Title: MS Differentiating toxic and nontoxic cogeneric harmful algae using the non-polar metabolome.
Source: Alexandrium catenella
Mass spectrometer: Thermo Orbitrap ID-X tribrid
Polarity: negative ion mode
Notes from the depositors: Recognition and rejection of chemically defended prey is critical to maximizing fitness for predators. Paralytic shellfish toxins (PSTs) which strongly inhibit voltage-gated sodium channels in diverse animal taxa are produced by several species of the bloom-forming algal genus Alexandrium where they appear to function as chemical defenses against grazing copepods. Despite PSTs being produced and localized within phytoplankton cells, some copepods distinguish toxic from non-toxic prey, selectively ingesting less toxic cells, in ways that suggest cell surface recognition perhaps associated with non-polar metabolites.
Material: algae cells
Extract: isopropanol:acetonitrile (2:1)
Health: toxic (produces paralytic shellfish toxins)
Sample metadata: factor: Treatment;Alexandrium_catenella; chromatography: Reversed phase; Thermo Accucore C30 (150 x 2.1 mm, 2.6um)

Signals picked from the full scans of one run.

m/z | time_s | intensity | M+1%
1868.049 | 325 | 7.6e4 | 133
793.551 | 325 | 7.3e4 | -
1326.013 | 325 | 7.0e4 | -
864.480 | 325 | 1.5e5 | 31
986.513 | 325 | 1.4e5 | 91
1040.513 | 325 | 1.1e5 | 50
923.517 | 325 | 1.0e5 | 67
1726.101 | 326 | 2.6e5 | 104
173.435 | 326 | 1.7e5 | -
895.510 | 326 | 7.5e4 | -
818.564 | 327 | 2.4e5 | 42
817.560 | 327 | 2.1e5 | -
168.836 | 327 | 1.6e5 | -
170.833 | 327 | 1.5e5 | -
1164.712 | 327 | 1.1e5 | -
1680.093 | 327 | 9.9e4 | 64
1013.514 | 327 | 9.8e4 | -
1839.062 | 327 | 8.9e4 | 103
819.557 | 327 | 7.9e4 | -
172.832 | 327 | 7.8e4 | -
172.830 | 327 | 7.6e4 | -
507.443 | 327 | 7.6e4 | -
1086.503 | 327 | 7.5e4 | -
986.540 | 327 | 3.0e5 | 24
1893.075 | 327 | 1.7e5 | -
972.668 | 327 | 1.4e5 | -
1061.623 | 327 | 1.4e5 | 56
1352.028 | 327 | 1.3e5 | -
916.535 | 327 | 1.2e5 | -
1046.685 | 327 | 8.3e4 | -
1892.070 | 327 | 7.8e4 | -
691.501 | 327 | 7.4e4 | -
345.104 | 328 | 1.8e5 | -
1000.537 | 328 | 1.3e5 | -
1650.063 | 328 | 1.2e5 | 78
497.025 | 328 | 9.0e4 | -
1380.021 | 328 | 1.9e5 | 80
1378.043 | 328 | 1.5e5 | 98
999.534 | 328 | 1.2e5 | -
156.981 | 328 | 8.0e4 | -
1634.064 | 328 | 7.7e4 | 127
981.523 | 329 | 3.8e5 | 68
858.595 | 329 | 1.9e5 | 49
1041.581 | 329 | 1.1e5 | 62
952.546 | 329 | 9.4e4 | 55
1163.381 | 329 | 9.3e4 | -
467.284 | 329 | 8.9e4 | -
1127.481 | 329 | 8.7e4 | 67
1876.040 | 329 | 8.0e4 | -
1045.681 | 329 | 1.2e5 | -
937.549 | 329 | 1.0e5 | 36
1273.873 | 329 | 1.0e5 | 124
399.026 | 329 | 7.0e4 | -
1406.037 | 330 | 2.7e5 | 86
1618.036 | 330 | 2.6e5 | 154
837.568 | 330 | 1.4e5 | 74
887.626 | 330 | 1.2e5 | 61
1027.565 | 330 | 7.3e4 | -
615.044 | 330 | 7.0e4 | -
954.515 | 330 | 2.5e5 | -
822.519 | 330 | 1.8e5 | -
220.984 | 330 | 7.6e4 | -
423.007 | 331 | 1.4e5 | -
881.575 | 331 | 1.3e5 | 56
368.998 | 331 | 9.6e4 | -
861.610 | 331 | 9.0e4 | -
247.000 | 331 | 8.3e4 | -
382.994 | 331 | 7.0e4 | -
299.099 | 332 | 3.8e5 | 12
1019.501 | 332 | 2.6e5 | 57
341.145 | 332 | 1.1e5 | -
747.535 | 332 | 1.1e5 | -
294.950 | 332 | 7.7e4 | -
1009.699 | 332 | 7.0e4 | -
200.859 | 333 | 1.0e5 | -
771.563 | 333 | 3.2e5 | 43
368.998 | 333 | 7.5e4 | -
351.008 | 333 | 7.5e4 | -
212.911 | 334 | 1.5e5 | -
259.002 | 334 | 1.3e5 | -
469.030 | 334 | 1.2e5 | -
485.005 | 334 | 8.3e4 | -
809.579 | 334 | 8.2e4 | 48
214.994 | 334 | 7.8e4 | -
467.014 | 334 | 9.4e4 | -
1009.555 | 334 | 7.5e4 | 97
367.019 | 334 | 7.4e4 | -
326.988 | 334 | 7.2e4 | -
449.023 | 335 | 8.3e4 | -
401.005 | 335 | 7.8e4 | -
385.010 | 335 | 7.6e4 | -
969.551 | 335 | 1.4e5 | -
1035.532 | 335 | 7.7e4 | -
691.500 | 336 | 3.8e5 | 41
789.565 | 336 | 2.5e5 | 56
645.495 | 336 | 1.2e5 | -
759.488 | 336 | 9.7e4 | -
417.017 | 336 | 8.8e4 | -
628.484 | 337 | 3.0e5 | 24
696.471 | 337 | 1.6e5 | -
